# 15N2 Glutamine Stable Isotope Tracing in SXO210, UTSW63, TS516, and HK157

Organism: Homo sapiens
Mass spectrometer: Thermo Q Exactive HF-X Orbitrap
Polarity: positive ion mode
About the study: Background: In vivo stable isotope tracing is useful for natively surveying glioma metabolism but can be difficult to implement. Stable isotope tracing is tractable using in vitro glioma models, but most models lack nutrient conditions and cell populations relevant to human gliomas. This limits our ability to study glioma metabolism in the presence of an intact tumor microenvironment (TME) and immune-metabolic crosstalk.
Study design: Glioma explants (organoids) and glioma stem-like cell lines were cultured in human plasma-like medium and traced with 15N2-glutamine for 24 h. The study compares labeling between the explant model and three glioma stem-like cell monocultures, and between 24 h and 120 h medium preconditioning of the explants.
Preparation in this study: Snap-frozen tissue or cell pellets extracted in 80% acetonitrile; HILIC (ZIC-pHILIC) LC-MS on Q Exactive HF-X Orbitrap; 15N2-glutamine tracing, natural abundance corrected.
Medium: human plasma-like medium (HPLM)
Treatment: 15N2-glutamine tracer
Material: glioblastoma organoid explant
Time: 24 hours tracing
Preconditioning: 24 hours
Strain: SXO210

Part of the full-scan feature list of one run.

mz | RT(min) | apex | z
156.102 | 8.20 | 2.9e4 | -
194.102 | 8.22 | 1.7e5 | -
200.058 | 8.22 | 1.3e5 | -
382.875 | 8.22 | 9.8e4 | -
142.097 | 8.22 | 7.6e4 | -
175.107 | 8.22 | 7.0e4 | -
154.016 | 8.22 | 6.7e4 | -
175.089 | 8.22 | 6.0e4 | -
109.101 | 8.22 | 5.9e4 | -
452.320 | 8.22 | 5.3e4 | -
98.071 | 8.22 | 5.0e4 | -
252.048 | 8.22 | 4.4e4 | -
92.070 | 8.24 | 2.4e5 | -
79.990 | 8.24 | 2.3e5 | -
152.047 | 8.24 | 1.7e5 | -
235.912 | 8.24 | 1.1e5 | -
76.051 | 8.24 | 9.7e4 | -
76.041 | 8.24 | 9.5e4 | -
212.151 | 8.24 | 8.6e4 | -
73.028 | 8.24 | 6.4e4 | -
208.117 | 8.24 | 5.8e4 | -
139.086 | 8.24 | 4.5e4 | -
212.101 | 8.26 | 1.4e5 | -
120.003 | 8.26 | 9.5e4 | -
157.071 | 8.26 | 4.2e4 | -
115.086 | 8.26 | 4.1e4 | -
261.143 | 8.26 | 3.8e4 | -
95.078 | 8.26 | 3.2e4 | -
313.112 | 8.26 | 3.0e4 | -
289.149 | 8.28 | 4.6e5 | -
122.057 | 8.28 | 1.3e5 | -
212.089 | 8.28 | 1.2e5 | -
421.171 | 8.28 | 8.7e4 | -
127.106 | 8.28 | 5.7e4 | -
89.107 | 8.28 | 4.2e4 | -
266.123 | 8.28 | 3.4e4 | -
90.089 | 8.30 | 8.3e4 | -
400.885 | 8.30 | 7.2e4 | -
74.060 | 8.30 | 5.5e4 | -
436.961 | 8.30 | 4.0e4 | -
107.060 | 8.30 | 3.6e4 | -
88.039 | 8.31 | 1.2e5 | -
150.013 | 8.31 | 6.3e4 | -
238.128 | 8.31 | 5.9e4 | -
518.898 | 8.31 | 5.4e4 | -
216.062 | 8.31 | 4.9e4 | -
124.087 | 8.33 | 5.2e5 | -
209.041 | 8.33 | 1.5e5 | -
103.956 | 8.33 | 7.1e4 | -
122.087 | 8.33 | 5.8e4 | -
71.060 | 8.33 | 4.0e4 | -
126.074 | 8.33 | 3.6e4 | -
208.990 | 8.33 | 3.6e4 | -
337.886 | 8.33 | 3.1e4 | -
74.060 | 8.35 | 4.6e5 | -
114.066 | 8.35 | 2.0e5 | -
346.170 | 8.35 | 1.6e5 | -
185.091 | 8.35 | 9.3e4 | -
252.106 | 8.35 | 7.0e4 | -
157.133 | 8.35 | 6.5e4 | -
176.091 | 8.35 | 6.2e4 | -
290.153 | 8.35 | 5.6e4 | -
239.138 | 8.35 | 5.4e4 | -
200.164 | 8.35 | 4.9e4 | -
698.252 | 8.35 | 4.5e4 | -
322.885 | 8.35 | 3.6e4 | -
344.227 | 8.35 | 3.4e4 | -
168.112 | 8.35 | 2.9e4 | -
123.084 | 8.37 | 5.3e5 | -
113.071 | 8.37 | 2.9e5 | -
212.100 | 8.37 | 1.8e5 | -
348.069 | 8.37 | 1.4e5 | -
168.068 | 8.37 | 1.1e5 | -
262.050 | 8.37 | 8.5e4 | -
158.153 | 8.37 | 7.7e4 | -
252.143 | 8.37 | 7.0e4 | -
206.054 | 8.37 | 6.6e4 | -
139.050 | 8.37 | 6.2e4 | -
170.117 | 8.37 | 5.1e4 | -
155.154 | 8.37 | 4.6e4 | -
391.283 | 8.37 | 4.4e4 | -
400.243 | 8.37 | 3.6e4 | -
173.091 | 8.39 | 3.7e4 | -
198.084 | 8.41 | 1.1e5 | -
117.102 | 8.41 | 8.6e4 | -
147.983 | 8.41 | 5.5e4 | -
214.058 | 8.41 | 5.0e4 | -
90.076 | 8.43 | 1.4e5 | -
322.909 | 8.43 | 9.7e4 | -
145.985 | 8.43 | 9.7e4 | -
187.108 | 8.43 | 7.6e4 | -
114.055 | 8.43 | 7.2e4 | -
86.071 | 8.43 | 5.4e4 | -
178.035 | 8.43 | 5.0e4 | -
90.085 | 8.43 | 4.4e4 | -
153.065 | 8.43 | 3.5e4 | -
72.081 | 8.45 | 7.0e5 | -
245.113 | 8.45 | 5.9e4 | -
154.005 | 8.45 | 5.4e4 | -
236.148 | 8.45 | 5.1e4 | -
142.086 | 8.45 | 5.0e4 | -
120.055 | 8.45 | 3.3e4 | -
89.079 | 8.47 | 1.4e5 | -
398.849 | 8.47 | 1.1e5 | -
212.153 | 8.47 | 7.0e4 | -
128.082 | 8.47 | 6.9e4 | -
170.096 | 8.47 | 5.7e4 | -
165.113 | 8.47 | 5.2e4 | -
212.164 | 8.47 | 4.7e4 | -
73.028 | 8.47 | 4.5e4 | -
442.856 | 8.47 | 2.9e4 | -
130.050 | 8.49 | 7.5e5 | -
308.090 | 8.49 | 2.7e5 | 1
222.054 | 8.49 | 1.1e5 | -
202.179 | 8.49 | 7.8e4 | -
118.083 | 8.49 | 6.3e4 | -
416.859 | 8.49 | 6.1e4 | -
587.748 | 8.49 | 5.5e4 | -
201.037 | 8.49 | 4.6e4 | -
587.246 | 8.49 | 3.7e4 | -
306.911 | 8.49 | 3.4e4 | -
85.040 | 8.49 | 3.3e4 | -
596.875 | 8.49 | 2.9e4 | -
149.057 | 8.51 | 1.4e5 | -
233.914 | 8.51 | 1.1e5 | -
130.086 | 8.51 | 1.1e5 | -
338.882 | 8.51 | 8.7e4 | -
85.028 | 8.51 | 4.2e4 | -
386.151 | 8.51 | 3.3e4 | -
215.093 | 8.51 | 2.9e4 | -
165.050 | 8.53 | 1.2e5 | -
116.107 | 8.53 | 6.4e4 | -
250.177 | 8.53 | 6.0e4 | -
98.071 | 8.53 | 4.3e4 | -
122.071 | 8.53 | 3.8e4 | -
212.113 | 8.53 | 3.8e4 | -
403.192 | 8.53 | 3.5e4 | -
139.123 | 8.53 | 3.2e4 | -
72.081 | 8.54 | 1.9e5 | -
204.086 | 8.54 | 6.3e4 | -
154.044 | 8.54 | 5.3e4 | -
330.071 | 8.54 | 5.2e4 | -
115.086 | 8.54 | 4.4e4 | -
278.902 | 8.54 | 4.3e4 | -
124.087 | 8.56 | 4.1e5 | -
144.065 | 8.56 | 2.6e5 | -
365.104 | 8.56 | 1.6e5 | -
433.329 | 8.56 | 4.4e4 | -
119.118 | 8.56 | 3.6e4 | -
151.096 | 8.58 | 5.3e4 | -
299.060 | 8.58 | 4.3e4 | -
403.178 | 8.60 | 7.8e4 | -
381.078 | 8.60 | 6.3e4 | -
239.148 | 8.60 | 4.5e4 | -
98.060 | 8.62 | 8.9e4 | -
118.084 | 8.62 | 6.8e4 | -
212.037 | 8.62 | 6.8e4 | -
138.066 | 8.62 | 5.2e4 | -
136.112 | 8.62 | 3.3e4 | -
300.468 | 8.62 | 3.3e4 | -
134.044 | 8.64 | 1.3e5 | -
160.083 | 8.64 | 5.1e4 | -
188.092 | 8.64 | 4.7e4 | -
225.281 | 8.66 | 7.6e4 | -
354.029 | 8.66 | 4.9e4 | -
155.081 | 8.68 | 6.4e4 | -
112.075 | 8.68 | 6.4e4 | -
391.064 | 8.68 | 4.3e4 | -
240.093 | 8.68 | 4.0e4 | -
161.091 | 8.68 | 3.3e4 | -
89.107 | 8.68 | 3.2e4 | -
178.986 | 8.68 | 3.1e4 | -
375.007 | 8.70 | 1.2e5 | -
139.018 | 8.70 | 5.0e4 | -
176.091 | 8.70 | 4.0e4 | -
97.065 | 8.70 | 3.5e4 | -
335.036 | 8.70 | 3.5e4 | -
300.470 | 8.70 | 3.0e4 | -
370.120 | 8.70 | 2.8e4 | -
353.025 | 8.72 | 5.2e5 | -
217.081 | 8.72 | 4.8e5 | -
368.999 | 8.72 | 1.9e5 | -
187.107 | 8.72 | 1.4e5 | -
110.071 | 8.72 | 1.1e5 | -
111.091 | 8.72 | 9.7e4 | -
239.063 | 8.72 | 7.5e4 | -
346.019 | 8.72 | 6.9e4 | -
194.084 | 8.72 | 4.9e4 | -
541.032 | 8.72 | 4.9e4 | -
94.065 | 8.72 | 4.7e4 | -
293.096 | 8.74 | 3.7e5 | 1
372.070 | 8.74 | 3.3e5 | 1
519.051 | 8.74 | 9.2e4 | -
255.037 | 8.74 | 9.1e4 | -
390.980 | 8.74 | 7.8e4 | -
177.086 | 8.74 | 7.4e4 | -
85.076 | 8.74 | 6.8e4 | -
189.086 | 8.74 | 6.3e4 | -
143.081 | 8.74 | 5.8e4 | -
155.154 | 8.74 | 5.7e4 | -
